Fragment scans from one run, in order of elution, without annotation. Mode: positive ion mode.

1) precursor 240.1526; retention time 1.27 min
86.0959 : 1000; 93.0435 : 45; 95.0587 : 47; 110.0703 : 614; 111.0763 : 63; 120.0789 : 54; 156.0764 : 956; 157.0840 : 43; 166.0617 : 69; 183.1502 : 44; 191.1339 : 43; 199.1825 : 158; 225.1226 : 44; 235.1174 : 203; 236.1216 : 97

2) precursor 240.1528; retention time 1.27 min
86.0961 : 1000; 87.0996 : 52; 110.0710 : 357; 156.0766 : 759; 157.0788 : 53; 166.0630 : 46; 199.1802 : 136; 211.1425 : 46; 235.1196 : 204

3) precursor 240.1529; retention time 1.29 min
86.0960 : 1000; 87.0992 : 48; 110.0713 : 443; 138.0646 : 41; 156.0773 : 833; 157.0768 : 53; 166.0598 : 50; 199.1793 : 79; 235.1188 : 169

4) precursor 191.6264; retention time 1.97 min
82.0548 : 45; 83.0595 : 118; 86.0963 : 421; 93.0481 : 44; 110.0703 : 1000; 111.0764 : 104; 156.0781 : 58; 166.0621 : 133; 178.1341 : 74

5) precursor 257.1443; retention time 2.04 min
86.0957 : 160; 103.0525 : 83; 110.0709 : 312; 120.0797 : 1000; 121.0841 : 93; 129.1003 : 63; 156.0756 : 482; 233.1660 : 48; 235.1200 : 167; 253.1302 : 265; 254.1331 : 63

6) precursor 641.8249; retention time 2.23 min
84.0446 : 47; 101.0710 : 61; 110.0714 : 212; 148.0870 : 73; 155.0929 : 111; 166.0613 : 148; 191.0820 : 44; 196.0903 : 71; 207.1248 : 69; 209.0926 : 41; 217.1188 : 415; 221.1039 : 42; 235.1197 : 213; 241.1135 : 95; 252.0822 : 93; 266.1271 : 129; 269.1080 : 419; 270.1106 : 60; 276.1108 : 52; 294.1206 : 55; 302.1486 : 48; 314.1723 : 1000; 315.1765 : 147; 363.1786 : 136; 380.1724 : 75; 391.1721 : 63; 397.1678 : 221; 398.1697 : 54; 485.2414 : 179; 485.7432 : 105; 486.2463 : 47; 533.7692 : 113; 534.2711 : 78; 641.8246 : 523

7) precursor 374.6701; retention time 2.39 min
84.0400 : 75; 84.0763 : 86; 102.0501 : 80; 104.0471 : 87; 120.0742 : 62; 129.0954 : 69; 130.0790 : 53; 147.1054 : 137; 167.0732 : 617; 168.0755 : 46; 185.0829 : 301; 215.0744 : 95; 217.1227 : 174; 226.1437 : 80; 233.0839 : 405; 243.0687 : 46; 244.1534 : 1000; 245.1349 : 118

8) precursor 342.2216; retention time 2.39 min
86.0920 : 119; 183.1400 : 86; 211.1341 : 84; 229.1434 : 1000; 230.1463 : 87; 342.2215 : 170

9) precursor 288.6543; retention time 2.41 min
86.0888 : 241; 110.0616 : 1000; 111.0642 : 45; 116.0604 : 701; 178.1187 : 250; 223.1362 : 429; 224.1390 : 46; 251.1290 : 441; 252.1321 : 53

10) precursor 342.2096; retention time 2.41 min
86.0888 : 133; 183.1340 : 106; 211.1256 : 108; 229.1356 : 1000; 230.1378 : 112; 342.2097 : 170

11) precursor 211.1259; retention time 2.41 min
86.0890 : 138; 87.0908 : 6; 98.0514 : 47; 114.0812 : 35; 127.0765 : 8; 137.0607 : 6; 138.1157 : 60; 153.0524 : 13; 154.0598 : 115; 155.0647 : 14; 155.1413 : 33; 166.1070 : 7; 183.1338 : 115; 184.1369 : 10; 194.1024 : 6; 211.1262 : 1000

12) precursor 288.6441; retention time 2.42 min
86.0860 : 250; 110.0577 : 1000; 111.0601 : 48; 116.0563 : 649; 178.1125 : 269; 223.1283 : 355; 251.1202 : 419; 252.1225 : 50

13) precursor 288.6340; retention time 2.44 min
86.0827 : 232; 110.0536 : 1000; 111.0559 : 53; 116.0520 : 715; 178.1058 : 212; 223.1207 : 402; 251.1112 : 457; 252.1149 : 62

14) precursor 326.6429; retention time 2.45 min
86.0795 : 433; 110.0494 : 44; 116.0481 : 144; 128.0823 : 53; 130.0252 : 146; 147.0480 : 250; 169.1007 : 228; 183.1159 : 55; 185.1301 : 446; 191.1108 : 46; 197.0910 : 159; 209.0639 : 86; 213.1190 : 143; 227.0588 : 165; 244.0823 : 1000; 245.0834 : 106; 310.1537 : 130; 322.1274 : 56

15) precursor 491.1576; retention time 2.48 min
136.0397 : 234; 229.0948 : 1000; 230.0972 : 114; 235.0822 : 102; 263.0700 : 63; 344.0904 : 46

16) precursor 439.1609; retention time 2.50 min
86.0704 : 142; 98.0310 : 67; 126.0173 : 64; 183.0948 : 315; 211.0813 : 555; 212.0840 : 44; 229.0864 : 580; 230.0883 : 67; 326.1104 : 1000; 327.1128 : 137; 439.1613 : 269

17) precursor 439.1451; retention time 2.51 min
86.0676 : 159; 98.0269 : 79; 126.0125 : 73; 183.0880 : 357; 211.0735 : 624; 212.0758 : 60; 229.0782 : 565; 230.0805 : 54; 326.0989 : 1000; 327.1013 : 148; 439.1460 : 279

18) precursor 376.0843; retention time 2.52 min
86.0652 : 56; 120.0362 : 402; 217.0530 : 197; 229.0704 : 1000; 230.0732 : 96; 245.0382 : 170; 376.0847 : 270

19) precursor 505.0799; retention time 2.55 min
86.0580 : 66; 136.0154 : 224; 229.0538 : 1000; 230.0558 : 106; 249.0503 : 110; 277.0338 : 42

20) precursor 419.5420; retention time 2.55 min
86.0586 : 66; 120.0282 : 74; 127.0301 : 116; 133.0025 : 70; 155.0131 : 277; 183.0678 : 102; 212.9937 : 138; 217.0380 : 197; 230.0120 : 1000; 231.0152 : 105; 245.0198 : 120; 252.0237 : 107; 337.0753 : 345; 338.0780 : 65; 365.0581 : 282; 366.0621 : 45; 399.0252 : 141

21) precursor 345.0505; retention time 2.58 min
86.0534 : 281; 95.0129 : 45; 110.0166 : 1000; 111.0195 : 49; 116.0130 : 401; 137.9980 : 62; 165.9781 : 81; 178.0459 : 295; 183.0583 : 81; 206.0294 : 48; 217.0441 : 56; 223.0452 : 482; 224.0479 : 53; 229.0413 : 559; 230.0443 : 47; 234.0082 : 84; 251.0262 : 859; 252.0290 : 92

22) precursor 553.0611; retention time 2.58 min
86.0535 : 42; 200.0408 : 109; 228.0212 : 66; 229.0413 : 272; 263.0089 : 185; 326.0466 : 1000; 327.0488 : 178; 360.0140 : 385

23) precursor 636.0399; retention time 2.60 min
86.0554 : 60; 116.0159 : 158; 120.0243 : 330; 136.0117 : 205; 233.0190 : 534; 233.0552 : 116; 234.0220 : 80; 261.0011 : 633; 261.0367 : 84; 262.0034 : 93; 279.0029 : 119; 358.0443 : 137; 376.0105 : 1000; 377.0131 : 215; 493.0488 : 65; 521.0311 : 95; 636.0408 : 75

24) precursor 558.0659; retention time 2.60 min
263.0155 : 243; 360.0229 : 1000; 361.0253 : 201

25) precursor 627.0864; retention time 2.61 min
120.0301 : 83; 127.0327 : 152; 155.0158 : 234; 183.0722 : 44; 217.0433 : 183; 229.0583 : 479; 230.0612 : 66; 245.0243 : 100; 286.0558 : 180; 383.0675 : 1000; 384.0711 : 197; 399.0351 : 57; 530.0760 : 54; 627.0862 : 800

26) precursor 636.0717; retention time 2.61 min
86.0596 : 67; 116.0215 : 140; 120.0299 : 332; 136.0182 : 183; 233.0307 : 485; 233.0660 : 128; 234.0337 : 53; 261.0136 : 612; 261.0469 : 90; 262.0162 : 86; 279.0164 : 102; 314.0380 : 63; 358.0619 : 143; 376.0285 : 1000; 377.0305 : 212; 493.0716 : 78; 521.0561 : 114; 636.0695 : 70

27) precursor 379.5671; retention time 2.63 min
84.0140 : 270; 86.0651 : 114; 102.0163 : 543; 115.0446 : 64; 118.0427 : 963; 120.0354 : 431; 121.0405 : 68; 141.0509 : 188; 143.0646 : 543; 144.0680 : 59; 147.0230 : 116; 169.0357 : 137; 169.0710 : 127; 171.0503 : 601; 172.0493 : 61; 183.0470 : 236; 194.0530 : 71; 197.0552 : 80; 199.0341 : 316; 217.0541 : 979; 218.0540 : 136; 227.0180 : 567; 228.0195 : 89; 229.0329 : 360; 244.0392 : 174; 245.0377 : 1000; 246.0419 : 134; 247.0392 : 108; 268.0660 : 422; 273.0605 : 63; 316.0499 : 111; 326.0466 : 197; 342.0550 : 99; 344.0548 : 635; 345.0562 : 96; 374.0292 : 73

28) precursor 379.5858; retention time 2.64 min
84.0170 : 433; 86.0682 : 256; 102.0218 : 629; 116.0325 : 112; 118.0471 : 1000; 119.0515 : 109; 120.0411 : 384; 121.0486 : 81; 130.0085 : 106; 141.0532 : 124; 143.0714 : 544; 147.0308 : 76; 169.0423 : 166; 169.0789 : 108; 171.0573 : 430; 183.0555 : 207; 185.1037 : 206; 194.0612 : 162; 199.0441 : 389; 213.0912 : 131; 217.0636 : 855; 218.0645 : 104; 227.0296 : 664; 228.0339 : 94; 229.0428 : 430; 244.0534 : 234; 245.0500 : 831; 246.0546 : 114; 268.0818 : 436; 310.1183 : 106; 316.0615 : 170; 326.0638 : 191; 342.0710 : 156; 344.0728 : 982; 345.0751 : 143; 374.0543 : 78

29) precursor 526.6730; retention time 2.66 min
86.0729 : 98; 120.0482 : 54; 127.0517 : 225; 155.0393 : 224; 169.0878 : 43; 229.0924 : 1000; 230.0956 : 88; 302.0683 : 72; 376.1190 : 67; 442.1452 : 48

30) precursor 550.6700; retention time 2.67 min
120.0539 : 59; 127.0583 : 68; 133.0301 : 58; 136.0449 : 331; 155.0470 : 204; 183.1088 : 117; 213.0403 : 95; 217.0856 : 167; 230.0628 : 1000; 231.0652 : 112; 235.0914 : 175; 240.1175 : 41; 245.0746 : 89; 252.0791 : 65; 263.0814 : 71; 337.1488 : 149; 365.1382 : 185; 366.1413 : 43

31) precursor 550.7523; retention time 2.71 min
86.0904 : 54; 116.0625 : 57; 120.0712 : 98; 127.0756 : 50; 133.0499 : 61; 136.0656 : 392; 155.0700 : 259; 183.1357 : 139; 213.0707 : 125; 215.1237 : 55; 217.1167 : 209; 229.1376 : 49; 230.0969 : 1000; 231.0976 : 114; 235.1269 : 193; 240.1538 : 41; 245.1084 : 117; 252.1153 : 68; 263.1207 : 143; 326.1823 : 58; 337.1989 : 169; 360.1633 : 47; 365.1912 : 225; 366.1917 : 41; 399.1744 : 51

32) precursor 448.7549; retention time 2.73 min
84.0413 : 154; 86.0937 : 305; 87.0979 : 73; 98.0603 : 70; 101.0686 : 170; 110.0644 : 42; 116.0668 : 1000; 117.0721 : 45; 120.0778 : 437; 126.0520 : 60; 167.1161 : 66; 171.1450 : 531; 172.1492 : 83; 195.1108 : 166; 199.1381 : 239; 215.1346 : 40; 217.1278 : 171; 226.1132 : 114; 227.1022 : 119; 229.1480 : 107; 244.1304 : 46; 245.1225 : 118; 342.1720 : 234; 427.2585 : 48

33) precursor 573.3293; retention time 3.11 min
86.0958 : 75; 116.0694 : 44; 159.0810 : 56; 160.0757 : 65; 176.1070 : 257; 177.1121 : 44; 218.1175 : 870; 219.1213 : 149; 229.1549 : 919; 230.1579 : 121; 244.1264 : 81; 246.1139 : 551; 247.1131 : 66; 317.1860 : 393; 318.1909 : 98; 345.1812 : 1000; 346.1833 : 195; 573.3282 : 134

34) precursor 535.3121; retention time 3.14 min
86.0953 : 58; 126.0560 : 54; 152.1049 : 68; 180.1008 : 713; 181.1026 : 59; 182.1180 : 288; 194.1175 : 313; 196.1705 : 150; 237.1973 : 234; 238.1994 : 72; 265.1492 : 40; 265.1907 : 583; 266.1963 : 74; 293.1855 : 1000; 294.1880 : 198; 321.1795 : 255; 418.2302 : 100; 535.3051 : 82

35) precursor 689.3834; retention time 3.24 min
86.0970 : 104; 119.0518 : 41; 120.0826 : 56; 136.0742 : 49; 139.0822 : 43; 170.0613 : 42; 183.1459 : 42; 188.0708 : 58; 199.1078 : 61; 205.0960 : 43; 206.0814 : 177; 217.1328 : 71; 227.0963 : 52; 229.1533 : 369; 238.1220 : 51; 245.1153 : 108; 248.1631 : 63; 251.1018 : 284; 263.1028 : 129; 276.1639 : 45; 306.1771 : 129; 319.1713 : 101; 325.1834 : 45; 326.2059 : 1000; 327.2086 : 297; 336.1884 : 225; 344.1813 : 116; 358.1575 : 42; 364.1873 : 226; 365.1913 : 45; 440.2486 : 47; 447.1852 : 88; 583.3214 : 73; 686.3549 : 45; 686.4168 : 54; 687.3705 : 153

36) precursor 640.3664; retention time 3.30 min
154.1228 : 332; 155.1243 : 46; 174.0643 : 47; 182.1171 : 130; 183.1487 : 70; 192.0765 : 44; 211.1439 : 64; 220.0709 : 55; 253.1911 : 49; 263.1391 : 245; 281.1872 : 134; 287.1506 : 181; 288.1563 : 48; 315.1452 : 95; 326.2092 : 112; 360.1919 : 1000; 361.1953 : 193; 412.1972 : 90; 640.3627 : 42

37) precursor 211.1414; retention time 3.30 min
81.0521 : 45; 86.0986 : 203; 98.0593 : 110; 121.0640 : 31; 133.0752 : 48; 138.1260 : 51; 154.0767 : 48; 155.0582 : 62; 155.0803 : 110; 155.1510 : 115; 167.1585 : 56; 171.0959 : 82; 183.1467 : 65; 190.1027 : 54; 191.1156 : 113; 195.1382 : 82; 200.0030 : 31; 211.1441 : 1000

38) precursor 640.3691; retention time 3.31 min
154.1223 : 359; 155.1278 : 44; 182.1174 : 136; 202.0626 : 49; 253.1921 : 55; 263.1390 : 200; 281.1848 : 104; 287.1476 : 42; 326.2074 : 46; 360.1914 : 1000; 361.1943 : 189; 640.3688 : 48

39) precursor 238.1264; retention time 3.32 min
100.0218 : 53; 120.0725 : 55; 126.0528 : 40; 140.0342 : 40; 152.0492 : 73; 154.0783 : 42; 162.0454 : 37; 176.0345 : 31; 176.0941 : 57; 177.0818 : 86; 178.0734 : 101; 179.0797 : 35; 190.0706 : 51; 190.1123 : 42; 192.1308 : 42; 194.1026 : 48; 195.0843 : 46; 204.0797 : 55; 206.1005 : 44; 207.0539 : 57; 208.0888 : 62; 223.1017 : 48; 238.1253 : 1000

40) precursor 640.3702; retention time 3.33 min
98.0601 : 46; 154.1227 : 484; 155.1258 : 53; 182.1194 : 166; 229.1551 : 43; 253.1889 : 85; 263.1396 : 251; 264.1405 : 44; 281.1882 : 110; 327.2096 : 41; 360.1931 : 1000; 361.1943 : 229; 412.1993 : 58; 640.3743 : 42

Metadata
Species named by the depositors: Homo sapiens
MS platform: maXis
Study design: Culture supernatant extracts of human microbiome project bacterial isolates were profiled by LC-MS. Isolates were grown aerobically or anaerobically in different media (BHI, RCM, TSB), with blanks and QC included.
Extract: SPE, 100% methanol elution
Medium: tryptic soy broth
Method: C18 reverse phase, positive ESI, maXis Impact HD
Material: culture supernatant
Strain: Staphylococcus aureus MRSA177
Setting: aerobic
Data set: HMP cultures full set
